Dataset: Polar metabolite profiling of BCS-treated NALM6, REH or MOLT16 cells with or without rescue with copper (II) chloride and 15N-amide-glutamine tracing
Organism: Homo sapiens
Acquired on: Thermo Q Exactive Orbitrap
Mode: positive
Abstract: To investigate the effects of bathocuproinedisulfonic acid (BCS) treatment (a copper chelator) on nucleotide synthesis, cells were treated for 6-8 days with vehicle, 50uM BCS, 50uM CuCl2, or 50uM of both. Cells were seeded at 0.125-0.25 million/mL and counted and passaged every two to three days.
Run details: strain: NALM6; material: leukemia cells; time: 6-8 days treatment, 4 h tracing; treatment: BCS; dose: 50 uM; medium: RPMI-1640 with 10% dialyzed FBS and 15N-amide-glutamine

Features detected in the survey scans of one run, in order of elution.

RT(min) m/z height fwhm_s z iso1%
1.74 606.554 1.1e5 10 - -
1.74 202.109 1.1e5 15 - -
1.74 177.113 1.0e5 10 - -
1.74 92.732 1.0e5 9 - -
1.74 693.324 9.9e4 6 - -
1.77 780.583 5.8e5 25 1 46
1.77 818.601 5.2e5 20 1 69
1.77 738.539 2.8e5 26 1 58
1.77 882.596 2.3e5 18 - -
1.77 85.398 1.8e5 10 - -
1.77 791.620 1.8e5 29 - -
1.77 864.638 1.7e5 13 - -
1.77 526.361 1.7e5 16 - -
1.77 878.563 1.7e5 13 - -
1.77 88.289 1.6e5 32 - -
1.77 717.522 1.6e5 25 - -
1.77 87.735 1.5e5 28 - -
1.77 863.626 1.4e5 6 - -
1.77 778.533 1.4e5 10 - -
1.79 820.616 4.7e5 25 - -
1.79 804.548 3.2e5 18 1 46
1.79 822.596 3.0e5 16 1 38
1.79 87.623 2.8e5 25 - -
1.79 824.611 2.6e5 10 - -
1.79 740.554 2.3e5 20 - -
1.79 351.576 2.0e5 9 - -
1.79 678.500 1.9e5 15 - -
1.79 520.509 1.8e5 16 - -
1.79 816.584 1.8e5 17 - -
1.79 125.000 1.7e5 25 - -
1.79 89.840 1.6e5 26 - -
1.79 410.373 1.6e5 28 - -
1.79 638.569 1.5e5 10 - -
1.79 82.951 1.5e5 25 - -
1.79 87.287 1.3e5 9 - -
1.79 646.610 1.3e5 12 - -
1.79 692.291 1.3e5 9 - -
1.79 728.553 1.2e5 25 - -
1.79 599.503 1.0e5 12 - -
1.81 89.842 6.3e5 20 - -
1.81 772.614 5.7e5 16 1 42
1.81 84.285 5.3e5 20 - -
1.81 754.530 5.1e5 18 1 41
1.81 87.511 4.2e5 20 - -
1.81 728.519 4.1e5 17 1 41
1.81 680.474 3.9e5 25 - -
1.81 742.571 3.8e5 28 1 45
1.81 800.610 3.7e5 23 1 42
1.81 87.063 3.7e5 17 - -
1.81 256.850 3.6e5 19 3 76
1.81 764.551 3.4e5 16 1 55
1.81 89.953 3.1e5 10 - -
1.81 466.174 3.0e5 16 - -
1.81 81.618 3.0e5 20 - -
1.81 87.175 2.7e5 6 - -
1.81 369.350 2.6e5 20 - -
1.81 85.174 2.6e5 20 - -
1.81 763.525 2.5e5 12 - -
1.81 785.646 2.3e5 25 - -
1.81 576.409 2.0e5 26 - -
1.81 86.950 2.0e5 23 - -
1.81 421.316 1.9e5 23 - -
1.81 730.569 1.8e5 40 - -
1.81 87.398 1.8e5 38 - -
1.81 774.536 1.8e5 34 - -
1.81 820.579 1.7e5 9 - -
1.81 84.731 1.6e5 13 - -
1.81 532.385 1.6e5 19 - -
1.81 477.084 1.6e5 22 - -
1.81 85.285 1.4e5 18 - -
1.81 708.484 1.4e5 15 - -
1.81 89.618 1.3e5 13 - -
1.81 636.494 1.2e5 7 - -
1.81 462.966 1.2e5 9 - -
1.81 79.841 1.1e5 9 - -
1.81 82.955 1.1e5 12 - -
1.81 85.173 1.1e5 10 - -
1.81 83.617 1.0e5 9 - -
1.81 92.508 1.0e5 10 - -
1.84 813.678 5.7e5 50 - -
1.84 327.006 4.0e5 26 - -
1.84 446.991 4.0e5 16 - -
1.84 354.335 3.8e5 17 - -
1.84 749.523 3.7e5 35 - -
1.84 822.631 3.4e5 20 1 78
1.84 704.517 3.4e5 22 1 59
1.84 862.622 3.3e5 13 - -
1.84 811.663 3.3e5 35 - -
1.84 692.553 3.2e5 25 - -
1.84 334.309 3.1e5 12 - -
1.84 85.394 3.1e5 31 - -
1.84 716.519 2.8e5 25 - -
1.84 209.117 2.7e5 15 - -
1.84 81.505 2.7e5 17 - -
1.84 620.433 2.5e5 17 - -
1.84 366.371 2.4e5 15 - -
1.84 221.117 2.3e5 13 - -
1.84 406.998 2.2e5 20 - -
1.84 700.567 2.2e5 18 - -
1.84 815.692 2.0e5 62 - -
